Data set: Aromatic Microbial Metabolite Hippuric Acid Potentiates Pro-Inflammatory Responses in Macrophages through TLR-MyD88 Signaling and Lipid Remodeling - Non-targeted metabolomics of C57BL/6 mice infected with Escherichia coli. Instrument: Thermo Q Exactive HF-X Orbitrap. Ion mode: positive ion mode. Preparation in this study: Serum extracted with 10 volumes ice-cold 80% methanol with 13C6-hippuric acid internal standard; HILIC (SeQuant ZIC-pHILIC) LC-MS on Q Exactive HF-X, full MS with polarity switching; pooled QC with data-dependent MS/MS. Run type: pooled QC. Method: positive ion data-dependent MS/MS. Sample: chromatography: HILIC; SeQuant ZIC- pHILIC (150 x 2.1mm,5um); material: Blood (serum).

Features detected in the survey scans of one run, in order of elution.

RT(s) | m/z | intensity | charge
434 | 143.082 | 8.3e5 | -
434 | 118.080 | 3.8e5 | -
434 | 159.066 | 3.4e5 | -
434 | 276.127 | 3.0e5 | -
434 | 118.092 | 3.0e5 | -
435 | 118.084 | 2.1e6 | -
435 | 198.124 | 7.4e5 | 1
435 | 118.097 | 6.5e5 | -
435 | 80.050 | 3.8e5 | -
435 | 113.035 | 5.9e5 | -
435 | 345.093 | 4.2e5 | -
436 | 155.043 | 1.1e6 | -
436 | 118.461 | 4.3e5 | -
436 | 117.714 | 3.8e5 | -
436 | 196.064 | 3.2e5 | -
436 | 265.115 | 3.2e5 | -
437 | 250.140 | 2.7e6 | 1
437 | 162.051 | 9.0e5 | -
437 | 134.058 | 8.2e5 | -
437 | 159.113 | 5.9e5 | -
437 | 123.097 | 5.9e5 | -
437 | 116.048 | 3.4e5 | -
437 | 87.056 | 3.1e5 | -
438 | 160.097 | 2.2e6 | 1
438 | 77.091 | 2.0e6 | -
438 | 204.124 | 1.7e6 | -
438 | 235.166 | 9.2e5 | -
438 | 163.145 | 4.4e5 | -
438 | 116.060 | 3.6e5 | -
438 | 188.103 | 3.2e5 | -
439 | 140.069 | 1.2e6 | -
439 | 119.084 | 8.6e5 | -
439 | 147.048 | 7.9e5 | -
439 | 88.112 | 7.7e5 | -
439 | 118.097 | 7.1e5 | -
439 | 72.045 | 3.7e5 | -
439 | 212.120 | 3.4e5 | -
440 | 164.074 | 1.1e6 | -
440 | 248.125 | 6.3e5 | -
440 | 719.059 | 5.3e5 | -
440 | 302.160 | 4.4e5 | -
440 | 276.145 | 3.4e5 | -
440 | 713.068 | 2.5e6 | 1
440 | 717.062 | 1.2e6 | -
440 | 282.147 | 3.9e5 | -
440 | 707.077 | 3.3e5 | -
441 | 70.065 | 6.3e6 | -
441 | 709.074 | 1.0e6 | -
441 | 173.081 | 5.0e5 | -
441 | 179.041 | 4.0e5 | -
442 | 711.071 | 2.3e6 | 1
442 | 340.048 | 4.4e5 | -
442 | 262.129 | 3.9e5 | -
443 | 240.110 | 1.4e6 | -
443 | 203.140 | 7.6e5 | -
443 | 177.044 | 4.9e5 | -
443 | 418.158 | 4.8e5 | -
443 | 338.051 | 4.7e5 | -
443 | 202.083 | 3.2e5 | -
443 | 313.984 | 3.0e5 | -
444 | 117.068 | 1.9e6 | -
444 | 155.118 | 5.0e5 | -
445 | 194.049 | 4.6e5 | -
447 | 153.041 | 1.6e6 | -
447 | 285.083 | 1.1e6 | -
447 | 273.109 | 8.7e5 | 1
447 | 157.098 | 8.5e5 | -
447 | 121.088 | 8.5e5 | -
447 | 115.707 | 5.9e5 | -
447 | 80.948 | 3.5e5 | -
448 | 121.081 | 4.5e6 | -
448 | 75.076 | 2.4e6 | -
448 | 333.173 | 5.5e5 | -
448 | 348.177 | 3.8e5 | -
448 | 400.147 | 3.6e5 | -
448 | 198.089 | 3.4e5 | -
448 | 122.073 | 3.3e5 | -
449 | 327.159 | 3.2e6 | 1
449 | 231.134 | 2.6e6 | 1
449 | 134.118 | 9.0e5 | -
449 | 237.148 | 8.2e5 | -
449 | 138.053 | 6.7e5 | -
449 | 124.089 | 5.5e5 | -
449 | 232.118 | 3.4e5 | -
449 | 133.086 | 3.0e5 | -
449 | 170.093 | 4.2e6 | -
449 | 116.081 | 1.9e6 | -
449 | 116.061 | 1.5e6 | -
449 | 115.708 | 7.9e5 | -
449 | 354.203 | 4.3e5 | -
449 | 112.051 | 3.9e5 | -
449 | 219.134 | 3.5e5 | -
449 | 330.141 | 3.5e5 | -
449 | 181.009 | 3.2e5 | -
450 | 116.435 | 8.7e5 | -
450 | 697.212 | 4.5e5 | 1
450 | 212.104 | 4.3e5 | -
451 | 149.024 | 6.5e6 | -
451 | 116.436 | 6.0e5 | -
451 | 617.181 | 5.3e5 | -
451 | 343.162 | 4.0e5 | -
451 | 288.145 | 3.7e5 | -
452 | 111.092 | 4.4e6 | -
452 | 100.076 | 1.1e6 | -
452 | 279.101 | 9.5e5 | -
452 | 540.273 | 5.0e5 | -
452 | 124.089 | 4.3e5 | -
453 | 178.119 | 6.5e5 | -
453 | 202.072 | 3.0e5 | -
454 | 141.114 | 3.8e6 | -
454 | 195.123 | 2.9e6 | -
454 | 151.097 | 3.5e6 | -
454 | 83.061 | 1.3e6 | -
454 | 190.144 | 7.7e5 | -
454 | 125.071 | 4.4e5 | -
454 | 540.775 | 3.5e5 | -
454 | 230.159 | 3.0e5 | -
455 | 126.103 | 6.1e5 | -
455 | 128.071 | 5.1e5 | -
455 | 95.061 | 3.7e5 | -
456 | 146.060 | 7.4e5 | -
456 | 192.066 | 5.7e5 | -
456 | 134.081 | 3.9e5 | -
456 | 96.068 | 3.1e5 | -
458 | 111.092 | 6.1e6 | 1
458 | 224.129 | 5.6e6 | 1
458 | 141.114 | 4.7e6 | -
458 | 160.134 | 4.3e6 | -
458 | 191.058 | 3.3e6 | 1
458 | 195.123 | 3.2e6 | -
458 | 257.153 | 2.9e6 | 1
458 | 204.124 | 2.4e6 | -
458 | 202.181 | 1.7e6 | -
458 | 244.119 | 4.2e5 | -
458 | 138.055 | 3.9e5 | -
458 | 285.201 | 3.5e5 | -
458 | 251.103 | 3.3e5 | -
458 | 172.170 | 4.6e5 | -
458 | 144.085 | 4.6e5 | -
458 | 205.119 | 3.5e5 | -
458 | 147.068 | 3.1e5 | -
459 | 212.091 | 7.0e5 | -
459 | 131.163 | 3.9e5 | -
459 | 332.171 | 3.2e5 | -
459 | 245.107 | 3.1e5 | -
460 | 162.095 | 8.3e5 | -
460 | 337.064 | 5.6e5 | -
460 | 170.039 | 5.3e5 | -
460 | 213.000 | 4.8e5 | -
460 | 378.140 | 3.3e5 | -
461 | 162.118 | 4.6e6 | 1
461 | 191.018 | 9.2e5 | -
461 | 171.187 | 8.0e5 | -
461 | 210.063 | 3.9e5 | -
462 | 284.197 | 1.8e6 | -
462 | 162.095 | 1.4e6 | -
462 | 171.175 | 1.3e6 | -
462 | 171.150 | 8.6e5 | -
462 | 126.092 | 4.3e5 | -
462 | 156.033 | 3.9e5 | -
462 | 247.129 | 2.2e6 | 1
462 | 84.081 | 1.4e6 | -
462 | 95.061 | 4.2e5 | -
462 | 158.987 | 3.3e5 | -
462 | 633.180 | 3.1e5 | -
463 | 130.159 | 3.3e6 | -
463 | 90.092 | 7.6e5 | -
463 | 111.117 | 4.8e5 | -
464 | 203.053 | 7.1e5 | -
464 | 222.113 | 5.7e5 | -
464 | 226.108 | 4.4e5 | -
465 | 103.039 | 3.0e6 | -
465 | 334.186 | 8.3e5 | -
465 | 304.249 | 6.0e5 | -
465 | 651.146 | 5.4e5 | -
465 | 125.108 | 4.5e5 | -
466 | 111.148 | 1.4e6 | -
466 | 85.029 | 8.4e5 | -
466 | 145.100 | 8.0e5 | -
466 | 64.103 | 6.4e5 | -
466 | 60.081 | 3.9e5 | -
466 | 464.374 | 3.8e5 | -
466 | 102.092 | 2.9e6 | -
466 | 419.139 | 7.5e5 | -
466 | 58.065 | 7.0e5 | -
466 | 196.155 | 5.0e5 | -
466 | 324.217 | 4.7e5 | -
466 | 148.043 | 3.5e5 | -
467 | 162.117 | 6.3e6 | 1
467 | 171.174 | 3.6e6 | -
467 | 162.129 | 2.6e6 | -
467 | 172.167 | 2.3e6 | -
467 | 162.095 | 1.6e6 | -
467 | 162.120 | 1.5e6 | -
467 | 204.124 | 8.0e5 | -
468 | 170.163 | 4.3e6 | -
468 | 162.106 | 2.1e6 | -
468 | 171.188 | 1.5e6 | -
468 | 58.065 | 1.4e6 | -
468 | 171.176 | 1.4e6 | -
468 | 171.162 | 1.4e6 | -
468 | 161.515 | 6.6e5 | -
468 | 247.058 | 6.5e5 | -
468 | 160.150 | 4.3e5 | -
468 | 170.520 | 4.0e5 | -
468 | 59.072 | 3.6e5 | -
469 | 171.173 | 4.3e6 | -
469 | 162.100 | 1.5e6 | -
469 | 171.156 | 9.6e5 | -
469 | 162.715 | 8.8e5 | -
469 | 219.134 | 5.3e5 | -
469 | 204.073 | 4.8e5 | -
469 | 160.117 | 4.4e5 | -
470 | 145.100 | 2.9e6 | -
470 | 162.121 | 1.7e6 | -
470 | 171.175 | 1.4e6 | -
470 | 162.102 | 1.4e6 | -
470 | 144.066 | 1.4e6 | -
470 | 182.077 | 9.8e5 | -
470 | 363.156 | 9.2e5 | -
470 | 161.513 | 8.2e5 | -
470 | 171.159 | 8.1e5 | -
470 | 226.046 | 7.5e5 | -
470 | 184.086 | 6.8e5 | -
470 | 109.102 | 6.4e5 | -
470 | 170.519 | 5.3e5 | -
470 | 171.823 | 5.2e5 | -
470 | 156.075 | 5.0e5 | -
470 | 107.049 | 4.9e5 | -
470 | 280.163 | 4.5e5 | -
470 | 111.056 | 4.2e5 | -
470 | 182.088 | 3.3e5 | -
471 | 418.158 | 2.4e6 | 1
471 | 204.064 | 2.2e6 | -
471 | 162.125 | 1.2e6 | -
471 | 171.182 | 7.3e5 | -
471 | 137.060 | 5.6e5 | -
471 | 109.065 | 3.8e5 | -
471 | 195.049 | 3.3e5 | -
471 | 147.044 | 3.5e6 | 1
471 | 276.145 | 2.5e6 | 1
471 | 191.105 | 1.4e6 | -
471 | 115.087 | 4.7e5 | -
472 | 91.055 | 4.1e6 | 1
472 | 95.049 | 1.7e6 | -
472 | 118.065 | 8.3e5 | -
472 | 101.060 | 7.1e5 | -
472 | 127.076 | 6.1e5 | -
472 | 393.170 | 4.7e5 | -
472 | 87.044 | 3.9e5 | -
472 | 133.086 | 3.7e5 | -
473 | 153.159 | 4.4e6 | -
473 | 119.050 | 4.4e6 | 1
473 | 174.085 | 3.0e6 | -
473 | 194.045 | 2.6e6 | -
473 | 121.065 | 9.7e5 | -
473 | 196.127 | 3.0e5 | -
474 | 145.100 | 3.7e6 | -
474 | 130.068 | 1.3e6 | -
474 | 134.060 | 7.6e5 | -
474 | 129.066 | 3.4e5 | -
474 | 212.090 | 8.4e5 | -
474 | 160.131 | 8.1e5 | -
474 | 182.078 | 5.9e5 | -
474 | 125.108 | 3.4e5 | -
475 | 124.040 | 1.1e6 | -
475 | 173.081 | 7.4e5 | -
475 | 199.170 | 5.0e5 | -
475 | 220.082 | 4.5e5 | -
475 | 274.111 | 3.1e5 | -
475 | 143.107 | 3.0e5 | -
476 | 144.102 | 4.3e6 | 1
476 | 172.134 | 1.9e6 | -
476 | 148.097 | 1.2e6 | -
476 | 188.036 | 1.1e6 | -
476 | 212.091 | 8.5e5 | -
476 | 255.134 | 8.3e5 | -
476 | 167.057 | 7.9e5 | -
476 | 134.082 | 7.4e5 | -
476 | 168.049 | 5.6e5 | -
476 | 172.068 | 5.2e5 | -
476 | 146.981 | 3.8e5 | -
477 | 262.129 | 6.0e6 | 1
477 | 256.082 | 1.6e6 | 1
477 | 219.048 | 8.5e5 | -
477 | 260.075 | 5.0e5 | -
477 | 168.152 | 3.1e5 | -
478 | 135.102 | 3.7e6 | -
478 | 250.051 | 9.8e5 | -
479 | 122.082 | 5.0e6 | -
479 | 217.108 | 2.1e6 | 1
479 | 181.034 | 5.5e6 | -
479 | 339.078 | 5.6e5 | -
479 | 81.045 | 3.7e5 | -
480 | 234.078 | 6.4e6 | -
480 | 159.052 | 9.8e5 | -
480 | 338.342 | 4.7e5 | -
481 | 127.051 | 1.4e6 | -
481 | 90.092 | 1.3e6 | -
482 | 88.076 | 4.1e6 | -
482 | 59.061 | 2.6e6 | -
482 | 129.066 | 2.3e6 | -
482 | 144.983 | 6.0e5 | -
482 | 277.090 | 3.1e5 | -
483 | 114.092 | 4.2e6 | -
483 | 195.123 | 2.6e6 | -
483 | 58.065 | 1.7e6 | -
483 | 334.140 | 1.1e6 | 1
483 | 100.076 | 9.8e5 | -
484 | 149.024 | 6.4e6 | -
484 | 248.113 | 1.8e6 | 1
484 | 203.016 | 7.8e5 | -
485 | 111.092 | 3.7e6 | -
485 | 198.098 | 2.8e6 | -
485 | 180.087 | 2.0e6 | -
485 | 183.087 | 5.9e5 | -
486 | 197.090 | 1.9e6 | -
486 | 212.090 | 8.9e5 | -
486 | 112.076 | 6.4e5 | -
486 | 190.119 | 5.2e5 | -
486 | 167.151 | 3.4e5 | -
487 | 282.120 | 2.0e6 | 1
487 | 286.140 | 1.2e6 | 1
487 | 365.175 | 5.9e5 | -
488 | 332.096 | 7.2e5 | -
489 | 310.114 | 1.1e6 | 1
489 | 274.093 | 7.7e5 | 1
489 | 292.103 | 4.2e5 | -
491 | 322.107 | 3.6e5 | -
491 | 208.064 | 3.3e5 | -
491 | 180.087 | 3.2e6 | -
491 | 226.129 | 1.1e6 | 1
491 | 202.069 | 9.5e5 | -
491 | 414.141 | 3.7e5 | -
492 | 168.158 | 4.1e6 | -
492 | 158.987 | 4.0e5 | -
492 | 167.151 | 3.2e5 | -
494 | 167.159 | 3.3e5 | -
495 | 90.055 | 1.3e6 | -
495 | 132.066 | 1.1e6 | -
495 | 233.064 | 6.5e5 | -
495 | 282.100 | 6.0e5 | -
495 | 261.121 | 3.7e5 | -
496 | 163.061 | 4.8e5 | -
497 | 176.129 | 1.2e6 | 1
497 | 176.092 | 7.3e5 | -
497 | 118.123 | 4.3e5 | -
497 | 156.991 | 1.1e6 | -
498 | 111.092 | 3.3e6 | -
498 | 236.073 | 4.1e5 | -
499 | 180.087 | 3.1e6 | -
500 | 306.155 | 2.6e6 | 1
500 | 505.226 | 3.7e5 | -
501 | 90.055 | 3.9e6 | 1
501 | 134.081 | 2.1e6 | -
501 | 440.176 | 4.2e5 | -
501 | 167.151 | 3.4e5 | -
502 | 212.090 | 1.0e6 | -
502 | 212.103 | 7.5e5 | -
502 | 312.117 | 6.5e5 | -
502 | 176.972 | 5.7e5 | -
502 | 315.159 | 5.6e5 | -
502 | 385.004 | 4.9e5 | -
502 | 385.129 | 3.8e5 | -
503 | 229.119 | 4.4e6 | 1
503 | 302.071 | 3.5e6 | 1
503 | 102.055 | 2.0e6 | -
503 | 263.074 | 1.1e6 | -
503 | 418.194 | 7.5e5 | 1
503 | 350.181 | 5.3e5 | -
503 | 233.114 | 4.4e5 | -
503 | 193.998 | 3.2e5 | -
504 | 149.024 | 5.9e6 | -
504 | 495.076 | 3.1e5 | -
504 | 134.082 | 3.4e6 | 1
504 | 307.027 | 3.1e6 | 1
504 | 301.075 | 9.3e5 | -
504 | 306.030 | 8.4e5 | -
504 | 598.288 | 4.9e5 | -
505 | 244.080 | 6.5e6 | -
505 | 219.027 | 2.3e6 | -
505 | 64.016 | 1.1e6 | -
505 | 407.076 | 5.5e5 | -
505 | 469.080 | 4.1e5 | -
505 | 283.042 | 3.6e5 | -
506 | 74.097 | 1.9e6 | -
506 | 390.106 | 1.5e6 | 1
506 | 132.102 | 1.3e6 | -
506 | 281.030 | 1.1e6 | -
506 | 50.763 | 6.6e5 | -
506 | 56.050 | 4.8e5 | -
506 | 50.763 | 4.6e5 | -
507 | 111.092 | 3.8e6 | -
507 | 141.114 | 2.8e6 | -
507 | 53.024 | 1.1e6 | -
507 | 213.095 | 1.0e6 | -
507 | 304.151 | 9.5e5 | 1
507 | 597.787 | 8.2e5 | -
507 | 449.108 | 7.5e5 | -
507 | 153.139 | 4.7e5 | -
